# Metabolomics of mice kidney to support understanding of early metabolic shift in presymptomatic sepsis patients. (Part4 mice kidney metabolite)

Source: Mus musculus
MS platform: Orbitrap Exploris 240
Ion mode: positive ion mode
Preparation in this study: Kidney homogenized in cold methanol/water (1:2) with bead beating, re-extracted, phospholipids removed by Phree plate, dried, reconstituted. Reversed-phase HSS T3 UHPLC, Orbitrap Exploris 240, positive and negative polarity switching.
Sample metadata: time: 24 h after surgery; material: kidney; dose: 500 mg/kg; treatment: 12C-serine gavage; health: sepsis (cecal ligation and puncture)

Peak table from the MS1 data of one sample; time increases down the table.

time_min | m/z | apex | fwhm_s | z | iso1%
6.97 | 364.223 | 5.7e5 | 7 | - | -
6.97 | 933.465 | 5.4e5 | 5 | - | -
6.97 | 662.350 | 4.3e5 | 3 | 1 | 54
6.97 | 500.263 | 2.8e5 | 5 | - | -
6.97 | 115.075 | 2.6e5 | 11 | - | -
6.97 | 393.213 | 2.6e5 | 4 | - | -
6.97 | 486.365 | 2.5e5 | 4 | - | -
6.98 | 459.222 | 1.1e6 | 3 | - | -
6.98 | 401.262 | 1.1e6 | 3 | 2 | 42
6.98 | 437.240 | 9.8e5 | 3 | - | -
6.98 | 366.203 | 5.1e5 | 3 | - | -
6.98 | 346.234 | 4.9e5 | 8 | - | -
6.98 | 408.251 | 4.5e5 | 7 | - | -
6.98 | 589.983 | 4.3e5 | 3 | 3 | 88
6.98 | 933.583 | 4.1e5 | 3 | - | -
6.98 | 933.345 | 3.7e5 | 3 | - | -
6.98 | 933.521 | 3.7e5 | 5 | - | -
6.98 | 436.210 | 3.3e5 | 4 | - | -
6.98 | 560.317 | 2.7e5 | 3 | - | -
6.98 | 719.425 | 2.5e5 | 3 | - | -
6.98 | 386.205 | 2.4e5 | 5 | - | -
6.98 | 368.216 | 2.4e5 | 7 | - | -
7.00 | 311.143 | 1.4e6 | 3 | - | -
7.00 | 320.207 | 9.9e5 | 3 | - | -
7.00 | 610.939 | 7.0e5 | 3 | - | -
7.00 | 708.874 | 6.6e5 | 3 | - | -
7.00 | 763.673 | 6.3e5 | 3 | - | -
7.00 | 827.267 | 6.0e5 | 3 | - | -
7.00 | 611.140 | 5.5e5 | 3 | - | -
7.00 | 569.378 | 5.2e5 | 3 | - | -
7.00 | 826.603 | 5.2e5 | 3 | - | -
7.00 | 902.293 | 4.8e5 | 3 | - | -
7.00 | 721.385 | 4.4e5 | 3 | - | -
7.00 | 611.341 | 4.3e5 | 3 | - | -
7.00 | 354.200 | 4.2e5 | 3 | - | -
7.00 | 709.088 | 4.1e5 | 3 | - | -
7.00 | 636.872 | 3.8e5 | 5 | 2 | 81
7.00 | 902.383 | 2.6e5 | 3 | - | -
7.01 | 826.769 | 1.9e6 | 3 | 3 | 76
7.01 | 352.166 | 1.8e6 | 3 | - | -
7.01 | 763.481 | 1.7e6 | 3 | - | -
7.01 | 763.172 | 1.6e6 | 3 | 1 | 15
7.01 | 763.249 | 1.6e6 | 3 | - | -
7.01 | 174.112 | 1.6e6 | 3 | - | -
7.01 | 76.039 | 1.4e6 | 3 | - | -
7.01 | 196.094 | 1.3e6 | 3 | - | -
7.01 | 826.686 | 1.2e6 | 3 | 3 | 178
7.01 | 902.019 | 1.2e6 | 3 | - | -
7.01 | 901.928 | 1.2e6 | 3 | - | -
7.01 | 901.838 | 1.2e6 | 3 | - | -
7.01 | 763.556 | 1.1e6 | 3 | - | -
7.01 | 366.237 | 1.0e6 | 3 | - | -
7.01 | 827.185 | 8.5e5 | 3 | - | -
7.01 | 763.096 | 8.2e5 | 4 | - | -
7.01 | 519.600 | 8.2e5 | 3 | 3 | 87
7.01 | 902.202 | 7.7e5 | 3 | - | -
7.01 | 901.747 | 7.5e5 | 3 | - | -
7.01 | 708.946 | 7.2e5 | 3 | - | -
7.01 | 763.634 | 7.2e5 | 3 | - | -
7.01 | 324.190 | 7.2e5 | 3 | - | -
7.01 | 299.110 | 7.0e5 | 3 | - | -
7.01 | 709.018 | 6.9e5 | 3 | - | -
7.01 | 557.284 | 6.9e5 | 4 | 2 | 64
7.01 | 302.207 | 5.9e5 | 3 | - | -
7.01 | 778.894 | 5.0e5 | 3 | 2 | 86
7.01 | 486.329 | 4.4e5 | 3 | - | -
7.01 | 844.966 | 4.1e5 | 3 | - | -
7.01 | 506.296 | 3.7e5 | 4 | - | -
7.01 | 708.407 | 3.7e5 | 3 | - | -
7.01 | 724.401 | 3.5e5 | 3 | - | -
7.01 | 618.349 | 3.2e5 | 2 | - | -
7.01 | 514.372 | 2.5e5 | 5 | - | -
7.01 | 763.865 | 2.5e5 | 4 | - | -
7.01 | 828.683 | 2.4e5 | 3 | - | -
7.02 | 113.060 | 1.2e6 | 3 | - | -
7.02 | 390.740 | 1.1e6 | 3 | 2 | 41
7.02 | 423.275 | 1.1e6 | 3 | 2 | 50
7.02 | 340.163 | 9.7e5 | 3 | - | -
7.02 | 522.792 | 8.2e5 | 4 | 3 | 49
7.02 | 522.960 | 6.7e5 | 3 | - | -
7.02 | 219.123 | 6.2e5 | 3 | - | -
7.02 | 789.431 | 5.6e5 | 4 | - | -
7.02 | 589.325 | 4.9e5 | 3 | - | -
7.02 | 727.755 | 4.8e5 | 3 | 3 | 102
7.02 | 522.625 | 4.2e5 | 4 | 2 | 95
7.02 | 606.327 | 3.9e5 | 3 | - | -
7.02 | 796.914 | 3.8e5 | 3 | 2 | 69
7.02 | 197.078 | 3.6e5 | 3 | - | -
7.02 | 317.125 | 3.3e5 | 6 | - | -
7.02 | 523.293 | 2.5e5 | 3 | - | -
7.03 | 627.551 | 1.7e6 | 4 | - | -
7.03 | 625.896 | 1.6e6 | 3 | 2 | 73
7.03 | 747.421 | 1.2e6 | 3 | - | -
7.03 | 747.220 | 1.0e6 | 3 | - | -
7.03 | 747.621 | 1.0e6 | 3 | - | -
7.03 | 627.751 | 8.6e5 | 3 | - | -
7.03 | 750.767 | 5.3e5 | 3 | 3 | 137
7.03 | 227.212 | 5.3e5 | 3 | - | -
7.03 | 789.180 | 5.2e5 | 4 | 2 | 50
7.03 | 563.809 | 4.9e5 | 3 | - | -
7.03 | 747.822 | 4.7e5 | 3 | - | -
7.03 | 441.308 | 4.2e5 | 5 | - | -
7.03 | 933.770 | 3.4e5 | 4 | - | -
7.03 | 913.822 | 3.1e5 | 2 | - | -
7.03 | 800.409 | 2.8e5 | 3 | - | -
7.04 | 630.354 | 1.7e6 | 3 | - | -
7.04 | 445.288 | 1.0e6 | 3 | - | -
7.04 | 630.555 | 7.4e5 | 3 | - | -
7.04 | 588.332 | 6.4e5 | 3 | 2 | 73
7.04 | 524.961 | 4.7e5 | 3 | 2 | 89
7.04 | 549.794 | 4.3e5 | 3 | - | -
7.04 | 447.264 | 4.1e5 | 3 | - | -
7.04 | 529.330 | 3.9e5 | 3 | - | -
7.04 | 398.208 | 2.9e5 | 4 | - | -
7.04 | 762.415 | 2.8e5 | 3 | - | -
7.04 | 748.022 | 2.7e5 | 3 | - | -
7.04 | 540.341 | 2.7e5 | 3 | 2 | 60
7.04 | 778.766 | 2.6e5 | 3 | - | -
7.05 | 629.752 | 1.4e6 | 4 | 1 | 28
7.05 | 203.121 | 1.1e6 | 3 | - | -
7.05 | 187.090 | 8.2e5 | 3 | - | -
7.05 | 111.117 | 7.9e5 | 3 | - | -
7.05 | 525.295 | 7.4e5 | 3 | - | -
7.05 | 525.128 | 6.9e5 | 4 | 3 | 60
7.05 | 69.070 | 5.7e5 | 3 | - | -
7.05 | 792.684 | 3.2e5 | 3 | 2 | 64
7.05 | 793.419 | 2.9e5 | 5 | - | -
7.06 | 342.239 | 1.0e6 | 3 | - | -
7.06 | 467.302 | 9.9e5 | 3 | - | -
7.06 | 512.345 | 5.2e5 | 3 | - | -
7.06 | 213.110 | 2.6e5 | 3 | - | -
7.07 | 311.143 | 1.4e6 | 3 | - | -
7.07 | 325.222 | 6.2e5 | 5 | - | -
7.07 | 697.414 | 4.5e5 | 3 | - | -
7.07 | 453.344 | 3.9e5 | 3 | - | -
7.07 | 683.047 | 3.4e5 | 3 | - | -
7.07 | 708.694 | 3.3e5 | 3 | - | -
7.07 | 486.272 | 2.4e5 | 3 | - | -
7.08 | 376.224 | 1.1e6 | 7 | 1 | 21
7.08 | 489.315 | 9.6e5 | 3 | - | -
7.08 | 721.401 | 5.4e5 | 3 | - | -
7.08 | 530.301 | 4.5e5 | 3 | - | -
7.08 | 676.881 | 4.2e5 | 3 | - | -
7.08 | 865.079 | 4.2e5 | 3 | - | -
7.08 | 721.568 | 4.0e5 | 3 | - | -
7.08 | 676.630 | 3.7e5 | 3 | 2 | 102
7.08 | 865.278 | 3.7e5 | 3 | - | -
7.08 | 704.972 | 3.6e5 | 3 | - | -
7.08 | 819.656 | 3.1e5 | 3 | - | -
7.08 | 865.680 | 3.1e5 | 3 | - | -
7.08 | 413.276 | 2.4e5 | 3 | - | -
7.10 | 846.167 | 1.8e6 | 3 | 1 | 29
7.10 | 769.426 | 1.8e6 | 3 | - | -
7.10 | 770.428 | 1.7e6 | 5 | - | -
7.10 | 845.766 | 1.5e6 | 3 | 2 | 89
7.10 | 769.061 | 1.4e6 | 3 | - | -
7.10 | 939.962 | 1.3e6 | 3 | - | -
7.10 | 449.277 | 1.2e6 | 4 | 1 | 24
7.10 | 770.518 | 1.1e6 | 3 | - | -
7.10 | 706.391 | 1.0e6 | 3 | - | -
7.10 | 756.420 | 9.2e5 | 3 | 2 | 76
7.10 | 705.223 | 8.9e5 | 3 | 1 | 69
7.10 | 705.140 | 8.5e5 | 3 | - | -
7.10 | 706.308 | 8.4e5 | 3 | - | -
7.10 | 358.270 | 8.4e5 | 7 | - | -
7.10 | 847.471 | 8.3e5 | 4 | 1 | 49
7.10 | 769.517 | 8.1e5 | 3 | - | -
7.10 | 846.368 | 7.9e5 | 3 | - | -
7.10 | 350.154 | 7.9e5 | 3 | - | -
7.10 | 939.740 | 7.8e5 | 3 | - | -
7.10 | 847.369 | 7.8e5 | 3 | 1 | 64
7.10 | 705.056 | 7.6e5 | 4 | 3 | 68
7.10 | 939.850 | 7.6e5 | 3 | - | -
7.10 | 506.830 | 7.6e5 | 3 | - | -
7.10 | 846.469 | 7.5e5 | 3 | - | -
7.10 | 769.607 | 6.6e5 | 3 | - | -
7.10 | 770.609 | 6.5e5 | 4 | - | -
7.10 | 706.558 | 6.2e5 | 3 | - | -
7.10 | 504.616 | 6.2e5 | 3 | 3 | 64
7.10 | 940.072 | 6.1e5 | 3 | - | -
7.10 | 471.258 | 6.1e5 | 4 | - | -
7.10 | 845.666 | 6.1e5 | 3 | - | -
7.10 | 847.266 | 6.1e5 | 3 | 1 | 48
7.10 | 940.185 | 5.8e5 | 4 | - | -
7.10 | 616.388 | 5.4e5 | 3 | 3 | 117
7.10 | 434.785 | 4.8e5 | 3 | - | -
7.10 | 823.433 | 4.5e5 | 5 | - | -
7.10 | 940.297 | 4.3e5 | 4 | - | -
7.10 | 770.880 | 4.2e5 | 3 | - | -
7.10 | 694.639 | 4.2e5 | 5 | - | -
7.10 | 773.962 | 4.0e5 | 3 | - | -
7.10 | 694.890 | 3.9e5 | 3 | - | -
7.10 | 774.415 | 3.3e5 | 7 | - | -
7.10 | 760.399 | 3.3e5 | 5 | - | -
7.10 | 380.252 | 3.2e5 | 6 | - | -
7.10 | 772.421 | 2.9e5 | 3 | - | -
7.10 | 849.764 | 2.8e5 | 4 | - | -
7.10 | 856.451 | 2.8e5 | 3 | - | -
7.10 | 694.389 | 2.6e5 | 3 | - | -
7.11 | 825.213 | 1.6e6 | 3 | - | -
